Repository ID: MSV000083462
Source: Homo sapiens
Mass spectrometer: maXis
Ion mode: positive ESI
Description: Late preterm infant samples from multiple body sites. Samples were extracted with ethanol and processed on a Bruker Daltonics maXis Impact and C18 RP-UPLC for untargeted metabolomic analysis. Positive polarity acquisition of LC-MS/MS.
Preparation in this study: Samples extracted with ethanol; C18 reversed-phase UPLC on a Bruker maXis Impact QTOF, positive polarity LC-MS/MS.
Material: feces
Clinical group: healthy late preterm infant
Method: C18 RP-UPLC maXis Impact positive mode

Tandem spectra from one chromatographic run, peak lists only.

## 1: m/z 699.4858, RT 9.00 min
m_z <- c(117.0905, 157.1042, 175.1367, 184.0747, 233.1768, 313.2019, 337.1048, 389.2555, 505.3260, 621.4286, 679.4601, 699.4850)
intensity <- c(3, 2, 2, 16, 2, 1, 3, 2, 1, 2, 2, 100)

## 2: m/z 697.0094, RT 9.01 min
m_z <- c(117.0952, 175.1337, 233.1832, 337.1106, 447.3015, 448.2938, 505.3448, 563.3857, 621.4210, 679.4600, 693.4669, 694.4480)
intensity <- c(100, 61, 49, 67, 76, 47, 84, 41, 47, 41, 38, 43)

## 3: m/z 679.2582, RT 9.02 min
m_z <- c(337.1071, 338.1110, 365.1391, 366.1422, 367.1444)
intensity <- c(53, 11, 100, 21, 3)

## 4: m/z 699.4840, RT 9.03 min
m_z <- c(117.0913, 157.1025, 175.1344, 184.0743, 233.1767, 255.1592, 331.2097, 389.2523, 447.2978, 505.3405, 563.3885, 564.3844, 621.4261, 679.4620, 699.4843)
intensity <- c(3, 1, 2, 14, 1, 1, 1, 3, 3, 3, 1, 2, 1, 1, 100)

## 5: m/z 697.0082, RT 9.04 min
m_z <- c(115.0762, 117.0948, 157.1027, 175.1341, 186.1265, 337.1059, 389.2640, 447.2946, 448.3076, 505.3368, 563.3942, 621.4277)
intensity <- c(41, 76, 53, 100, 35, 51, 35, 35, 34, 37, 42, 51)

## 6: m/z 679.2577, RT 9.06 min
m_z <- c(108.0874, 337.1071, 338.1104, 365.1389, 366.1422, 367.1458)
intensity <- c(2, 49, 9, 100, 20, 3)

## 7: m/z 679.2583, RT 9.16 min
m_z <- c(337.1068, 338.1105, 365.1394, 366.1428, 367.1447)
intensity <- c(47, 11, 100, 21, 3)

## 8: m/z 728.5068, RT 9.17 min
m_z <- c(117.0940, 175.1352, 184.0783, 337.1066, 389.2441, 448.2900, 505.3425, 621.4279, 724.9802, 725.5048, 725.9791, 728.5055)
intensity <- c(9, 6, 4, 5, 3, 3, 3, 4, 9, 7, 5, 100)

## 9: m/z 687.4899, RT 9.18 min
m_z <- c(337.1081, 365.1419, 445.2768, 505.3458, 661.4644, 661.9577, 684.4630, 684.9651, 685.4663, 685.9567)
intensity <- c(7, 5, 6, 4, 5, 5, 100, 59, 31, 17)

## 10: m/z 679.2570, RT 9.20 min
m_z <- c(337.1075, 338.1098, 365.1384, 366.1429, 367.1457)
intensity <- c(49, 9, 100, 23, 3)

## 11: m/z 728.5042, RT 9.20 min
m_z <- c(115.0756, 117.0926, 157.1053, 175.1333, 184.0748, 186.1264, 215.1463, 233.1815, 313.2078, 337.1072, 389.2628, 447.2979, 505.3415, 563.3880, 621.4261, 679.4662, 724.9731, 725.5013, 725.8401, 728.5073)
intensity <- c(1, 4, 3, 3, 4, 1, 2, 1, 2, 4, 1, 3, 3, 2, 2, 3, 2, 3, 1, 100)

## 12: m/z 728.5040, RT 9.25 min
m_z <- c(115.0767, 117.0920, 157.1040, 175.1323, 177.1192, 184.0745, 186.1256, 233.1772, 313.1994, 331.2099, 337.1039, 338.1135, 389.2521, 390.2559, 447.2955, 448.2957, 505.3355, 563.3845, 621.4247, 622.4283, 679.4564, 725.4322, 725.5045, 725.8354, 726.1748, 726.4818, 728.5060)
intensity <- c(1, 4, 2, 3, 1, 2, 1, 2, 1, 1, 8, 4, 3, 1, 4, 1, 4, 2, 2, 1, 1, 1, 1, 3, 1, 1, 100)

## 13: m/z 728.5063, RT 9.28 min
m_z <- c(117.0946, 118.0977, 175.1358, 184.0729, 186.1252, 215.1485, 261.1135, 331.2084, 337.1057, 338.1010, 389.2563, 447.2964, 505.3400, 563.3715, 621.4282, 679.4625, 725.5074, 725.8366, 728.5069)
intensity <- c(2, 2, 3, 3, 1, 1, 3, 3, 14, 2, 2, 4, 4, 3, 2, 3, 2, 3, 100)

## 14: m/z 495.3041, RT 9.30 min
m_z <- c(381.7958, 495.3040)
intensity <- c(1, 100)

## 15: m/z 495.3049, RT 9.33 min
m_z <- c(494.5009, 494.5699, 495.2143, 495.3053, 495.5757)
intensity <- c(3, 36, 4, 100, 12)

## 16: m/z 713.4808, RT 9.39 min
m_z <- c(87.0458, 115.0754, 337.1051, 338.1109, 365.1400, 366.1438, 690.9901, 713.4824)
intensity <- c(6, 4, 25, 5, 4, 8, 5, 100)

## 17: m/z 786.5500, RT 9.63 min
m_z <- c(99.0824, 115.0757, 117.0920, 157.1027, 157.1250, 175.1332, 184.0759, 186.1248, 215.1432, 233.1799, 302.2129, 313.2025, 331.2093, 337.1088, 371.2495, 389.2531, 445.2393, 447.2931, 448.3002, 505.3380, 506.3449, 563.3780, 564.3809, 621.4188, 679.4635, 680.4651, 737.5047, 786.5487)
intensity <- c(1, 2, 5, 1, 1, 3, 3, 3, 1, 1, 1, 1, 2, 2, 1, 5, 2, 2, 1, 6, 2, 3, 1, 3, 3, 1, 2, 100)

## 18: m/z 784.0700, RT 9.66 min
m_z <- c(115.0749, 117.0930, 157.1057, 157.1261, 175.1339, 184.0757, 186.1264, 215.1458, 233.1757, 291.2180, 292.2250, 313.1957, 331.2129, 337.1045, 371.2491, 387.2387, 389.2503, 390.2594, 445.2362, 447.2934, 505.3356, 506.3467, 563.3814, 564.3750, 617.5141, 621.4276, 679.4706, 737.5057)
intensity <- c(37, 72, 39, 47, 100, 92, 63, 27, 50, 27, 20, 21, 35, 30, 27, 31, 85, 25, 47, 88, 78, 30, 87, 22, 23, 70, 43, 48)

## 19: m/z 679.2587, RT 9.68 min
m_z <- c(337.1065, 338.1093, 365.1385, 366.1416, 367.1444)
intensity <- c(47, 8, 100, 23, 3)

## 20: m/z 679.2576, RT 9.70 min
m_z <- c(337.1070, 338.1112, 365.1397, 366.1427, 367.1454)
intensity <- c(52, 10, 100, 22, 4)

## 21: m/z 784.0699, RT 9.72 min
m_z <- c(117.0921, 157.1231, 175.1347, 184.0767, 337.0996, 389.2557, 447.3018, 617.5239)
intensity <- c(31, 44, 43, 100, 41, 44, 37, 28)

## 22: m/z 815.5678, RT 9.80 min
m_z <- c(99.0832, 117.0919, 157.1038, 157.1240, 175.1381, 186.1252, 215.1486, 337.1061, 389.2554, 447.2961, 505.3392, 545.3791, 563.3787, 621.4313, 622.4224, 679.4688, 795.5598, 815.5710)
intensity <- c(2, 6, 5, 3, 2, 4, 2, 2, 6, 5, 5, 2, 3, 3, 2, 4, 2, 100)

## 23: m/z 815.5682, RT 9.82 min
m_z <- c(99.0842, 117.0918, 157.1037, 157.1284, 175.1318, 184.0741, 186.1263, 331.2057, 337.1061, 389.2547, 447.2935, 505.3349, 506.3407, 561.3731, 563.3848, 564.3893, 617.5082, 621.4216, 622.4205, 679.4761, 680.4642, 737.5046, 738.5117, 795.5537, 813.1141, 815.5701)
intensity <- c(2, 3, 3, 2, 4, 1, 2, 2, 1, 3, 5, 3, 1, 2, 4, 2, 2, 6, 2, 4, 2, 2, 2, 3, 2, 100)

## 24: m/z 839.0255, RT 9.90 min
m_z <- c(89.0611, 99.0456, 102.0689, 133.0864, 144.0782, 145.0525, 149.0976, 150.1029, 165.0863, 166.0904, 177.1105, 188.1052, 210.1203, 221.1381, 232.1315, 249.1134, 293.1419, 294.1436, 413.3788, 513.4045, 514.3992, 525.2840, 557.4290, 558.4296, 836.0560, 836.5505, 837.0640, 839.0259)
intensity <- c(8, 3, 3, 18, 7, 2, 17, 3, 2, 10, 6, 4, 4, 3, 4, 5, 8, 2, 2, 9, 3, 2, 10, 6, 2, 9, 3, 100)

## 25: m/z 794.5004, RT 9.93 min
m_z <- c(89.0610, 99.0453, 124.0800, 133.0865, 144.0780, 149.0964, 150.0997, 166.0915, 175.1350, 177.1133, 179.1076, 188.1048, 210.1172, 221.1393, 232.1304, 247.0984, 249.1130, 273.1128, 289.1402, 293.1425, 294.1461, 513.3983, 514.4042, 557.4258, 558.4301, 792.0197, 792.5217, 794.4988)
intensity <- c(2, 5, 2, 7, 7, 11, 2, 6, 1, 6, 1, 3, 3, 1, 2, 1, 4, 1, 1, 4, 1, 9, 4, 8, 4, 1, 2, 100)

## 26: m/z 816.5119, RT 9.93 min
m_z <- c(89.0596, 97.1014, 99.0456, 99.0835, 133.0868, 144.0784, 145.0490, 146.0961, 149.0967, 163.1130, 165.0891, 166.0914, 177.1132, 188.1052, 210.1151, 249.1133, 254.1461, 293.1407, 513.3950, 514.3948, 557.4250, 558.4310, 653.3241, 772.9834, 814.0416, 814.4879, 814.5575, 816.5110)
intensity <- c(5, 2, 5, 2, 12, 10, 2, 3, 11, 3, 2, 7, 11, 6, 2, 4, 2, 5, 8, 3, 9, 3, 2, 2, 3, 3, 8, 100)

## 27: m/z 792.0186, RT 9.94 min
m_z <- c(87.0465, 89.0603, 99.0462, 113.0616, 115.0765, 117.0956, 133.0876, 144.0791, 145.0502, 149.0971, 150.0988, 166.0927, 175.1006, 177.1130, 188.1044, 210.1192, 221.1374, 232.1342, 247.1009, 249.1127, 293.1400, 294.1430, 513.3991, 514.4006, 557.4224, 558.4304, 789.4674, 792.0142)
intensity <- c(14, 30, 12, 15, 12, 17, 87, 60, 13, 100, 21, 62, 13, 48, 43, 32, 24, 17, 14, 36, 54, 13, 66, 26, 93, 22, 14, 13)

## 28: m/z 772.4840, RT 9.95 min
m_z <- c(89.0616, 99.0451, 102.0682, 113.0607, 133.0612, 133.0865, 144.0780, 145.0503, 149.0967, 155.1000, 163.1136, 166.0905, 175.1011, 177.1118, 188.1029, 210.1173, 221.1390, 232.1308, 247.1008, 249.1146, 254.1421, 293.1399, 513.3997, 514.3965, 557.4246, 558.4240, 770.5158, 772.4844)
intensity <- c(5, 5, 2, 1, 1, 8, 5, 2, 13, 1, 2, 6, 1, 5, 4, 1, 3, 1, 1, 5, 2, 8, 9, 2, 8, 3, 2, 100)

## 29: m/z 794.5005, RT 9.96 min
m_z <- c(89.0598, 99.0446, 115.0762, 117.0937, 133.0873, 144.0822, 149.0959, 166.0898, 177.1138, 188.1044, 210.1207, 293.1422, 298.1689, 513.3450, 513.4000, 514.4059, 557.4270, 558.4264, 792.5182, 794.4963)
intensity <- c(5, 4, 3, 4, 6, 4, 6, 10, 10, 5, 3, 9, 4, 3, 13, 5, 10, 4, 3, 100)

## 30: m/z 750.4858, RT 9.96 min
m_z <- c(80.0567, 89.0604, 99.0453, 113.0587, 124.0816, 131.0709, 133.0864, 144.0783, 146.0951, 149.0967, 150.0995, 155.1017, 166.0910, 177.1139, 188.1042, 221.1444, 232.1326, 247.0957, 249.1140, 250.1158, 293.1407, 413.3798, 513.3935, 514.4041, 557.4209, 558.4252, 743.4151, 745.4269)
intensity <- c(13, 26, 17, 10, 12, 18, 62, 28, 11, 100, 20, 14, 32, 29, 28, 13, 14, 14, 31, 16, 38, 12, 50, 16, 41, 21, 15, 12)

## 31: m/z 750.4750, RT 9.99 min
m_z <- c(87.0458, 89.0614, 99.0459, 133.0863, 144.0790, 149.0971, 150.0980, 163.1157, 166.0910, 175.1052, 177.1145, 188.1006, 221.1391, 247.0939, 249.1118, 254.1410, 293.1413, 294.1464, 513.3985, 514.4035, 557.4237, 746.4250, 750.4733)
intensity <- c(2, 5, 4, 9, 8, 14, 3, 2, 4, 2, 5, 2, 4, 2, 5, 2, 5, 2, 8, 3, 7, 2, 100)

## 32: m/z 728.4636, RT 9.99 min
m_z <- c(73.0303, 89.0613, 99.0452, 102.0683, 124.0829, 133.0873, 134.0896, 144.0785, 145.0523, 149.0964, 150.0997, 163.1150, 166.0913, 177.1126, 188.1048, 210.1166, 221.1412, 249.1129, 289.1311, 293.1368, 413.3839, 513.3993, 514.4062, 557.4241, 613.3519, 701.3961, 726.4856, 728.4586)
intensity <- c(1, 4, 2, 1, 1, 7, 1, 6, 1, 10, 1, 2, 5, 4, 2, 3, 2, 5, 2, 5, 1, 6, 2, 4, 1, 3, 1, 100)

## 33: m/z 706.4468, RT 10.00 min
m_z <- c(89.0601, 99.0455, 133.0879, 144.0791, 149.0973, 150.1013, 166.0885, 177.1133, 188.1051, 210.1172, 249.1127, 293.1391, 365.1387, 366.1422, 513.4000, 557.4282, 706.4467)
intensity <- c(4, 3, 7, 5, 12, 3, 3, 5, 2, 3, 5, 9, 92, 17, 5, 5, 100)

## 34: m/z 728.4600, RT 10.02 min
m_z <- c(89.0632, 99.0472, 121.1005, 133.0863, 144.0780, 149.0967, 155.1032, 166.0934, 177.1140, 221.1427, 247.0993, 249.1140, 293.1386, 513.4008, 557.4214, 558.4289, 728.4567)
intensity <- c(3, 6, 2, 9, 3, 14, 3, 6, 4, 3, 2, 8, 6, 3, 5, 2, 100)

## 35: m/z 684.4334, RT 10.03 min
m_z <- c(89.0609, 99.0448, 133.0867, 144.0777, 146.0692, 149.0978, 153.0855, 163.1143, 166.0909, 177.1122, 189.1266, 221.1171, 221.1411, 247.0966, 249.1147, 293.1407, 337.1071, 338.1059, 339.1136, 365.1387, 366.1420, 367.1471, 513.3981, 514.3981, 557.4305, 567.3003, 657.3740, 684.4301)
intensity <- c(3, 3, 5, 2, 2, 16, 2, 2, 4, 4, 2, 2, 3, 2, 7, 5, 3, 5, 2, 8, 9, 6, 4, 2, 2, 2, 3, 100)

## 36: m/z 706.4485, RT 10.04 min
m_z <- c(133.0865, 149.0972, 249.1134, 293.1410, 365.1390, 366.1422, 367.1432, 701.4012, 706.4482)
intensity <- c(2, 3, 2, 3, 100, 22, 4, 2, 46)

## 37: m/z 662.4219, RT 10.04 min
m_z <- c(89.0620, 99.0463, 133.0878, 144.0792, 149.0973, 150.1003, 166.0914, 177.1114, 249.1152, 293.1404, 365.1375, 513.4078, 557.4380, 655.3574, 662.4171)
intensity <- c(3, 4, 3, 5, 11, 4, 3, 2, 6, 5, 2, 3, 2, 2, 100)

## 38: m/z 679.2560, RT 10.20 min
m_z <- c(337.1073, 338.1090, 365.0602, 365.1387, 366.1433, 367.1439)
intensity <- c(48, 8, 2, 100, 21, 2)

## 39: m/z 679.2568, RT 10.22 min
m_z <- c(337.1065, 338.1081, 365.1382, 366.1416, 367.1411)
intensity <- c(44, 10, 100, 22, 2)

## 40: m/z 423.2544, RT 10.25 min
m_z <- c(134.9848, 152.9964, 162.9797, 165.0900, 180.9899, 181.9974, 198.9995, 237.0539, 420.4264)
intensity <- c(10, 36, 28, 12, 100, 5, 15, 8, 7)

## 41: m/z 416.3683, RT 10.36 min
m_z <- c(122.0724, 123.0812, 150.0689, 151.0760, 152.0813, 163.1114, 164.0839, 177.0917, 191.1074, 192.1124, 205.1231, 206.1294, 416.3681)
intensity <- c(4, 3, 22, 100, 17, 2, 2, 8, 17, 2, 2, 2, 27)

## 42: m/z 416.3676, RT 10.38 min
m_z <- c(122.0744, 123.0800, 135.0804, 138.0672, 150.0688, 151.0762, 152.0815, 164.0817, 177.0927, 191.1069, 192.1116, 416.3667)
intensity <- c(3, 5, 2, 3, 23, 100, 15, 3, 5, 17, 3, 21)

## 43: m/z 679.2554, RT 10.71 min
m_z <- c(337.1051, 338.1107, 365.1379, 366.1409, 367.1466)
intensity <- c(50, 10, 100, 23, 4)

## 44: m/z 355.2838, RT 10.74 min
m_z <- c(105.0362, 353.1892, 355.2847)
intensity <- c(10, 5, 100)

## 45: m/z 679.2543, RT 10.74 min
m_z <- c(337.1057, 338.1094, 365.0858, 365.1379, 366.1408, 367.1465)
intensity <- c(55, 7, 4, 100, 24, 4)

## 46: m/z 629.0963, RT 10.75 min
m_z <- c(204.0947, 232.1174, 262.1344, 380.2524, 409.2704, 447.2957, 563.3793, 621.4228, 629.1033)
intensity <- c(5, 4, 5, 4, 4, 6, 8, 6, 100)

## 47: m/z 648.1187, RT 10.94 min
m_z <- c(117.0913, 155.0788, 337.1060, 338.1087, 371.2421, 380.2487, 389.2519, 409.2538, 438.2903, 447.2972, 467.3140, 496.3412, 505.3400, 621.4260, 648.1123)
intensity <- c(3, 2, 100, 12, 3, 4, 4, 3, 5, 3, 5, 3, 4, 5, 48)

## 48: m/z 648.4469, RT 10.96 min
m_z <- c(115.9642, 117.0916, 175.1332, 186.1199, 313.1985, 331.2134, 337.1061, 338.1120, 380.2573, 389.2529, 409.2741, 438.2947, 447.2983, 467.3062, 496.3340, 505.3464, 506.3426, 563.3673, 648.4490)
intensity <- c(3, 4, 3, 2, 3, 3, 100, 17, 5, 5, 4, 4, 5, 2, 3, 7, 4, 2, 76)

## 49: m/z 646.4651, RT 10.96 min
m_z <- c(115.9675, 117.0912, 175.1338, 233.1740, 337.1061, 351.2300, 389.2559, 447.2984, 505.3395, 525.3568, 554.3867, 563.3820, 621.4191)
intensity <- c(7, 8, 7, 7, 100, 8, 8, 13, 8, 7, 8, 10, 14)

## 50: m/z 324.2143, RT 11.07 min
m_z <- c(115.9655, 116.9727, 118.9681, 126.9684, 133.9751, 137.0003, 192.8727, 210.8847, 215.8902, 217.8861, 217.9081, 220.8681, 228.8961, 229.8941, 230.8762, 233.8997, 234.9003, 238.8783, 243.8856, 245.8808, 246.9051, 251.9111, 253.9043, 256.8896, 258.8827, 261.8953, 263.8897, 279.9058)
intensity <- c(22, 51, 9, 10, 20, 14, 17, 29, 22, 10, 8, 37, 45, 10, 14, 100, 15, 50, 30, 14, 10, 67, 9, 47, 9, 89, 11, 44)

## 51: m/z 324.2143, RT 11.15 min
m_z <- c(115.9649, 116.9722, 126.9675, 133.9744, 210.8839, 215.8907, 217.9045, 220.8684, 228.8944, 230.8650, 231.9055, 233.9004, 234.9018, 235.8963, 236.8802, 238.8784, 239.8804, 243.8867, 245.0348, 246.9067, 251.9118, 252.9075, 253.9068, 256.8918, 258.8858, 261.8950, 263.8939, 279.9061)
intensity <- c(34, 59, 13, 20, 15, 31, 6, 35, 56, 16, 8, 78, 11, 13, 7, 54, 7, 38, 8, 11, 56, 7, 7, 43, 8, 100, 6, 29)
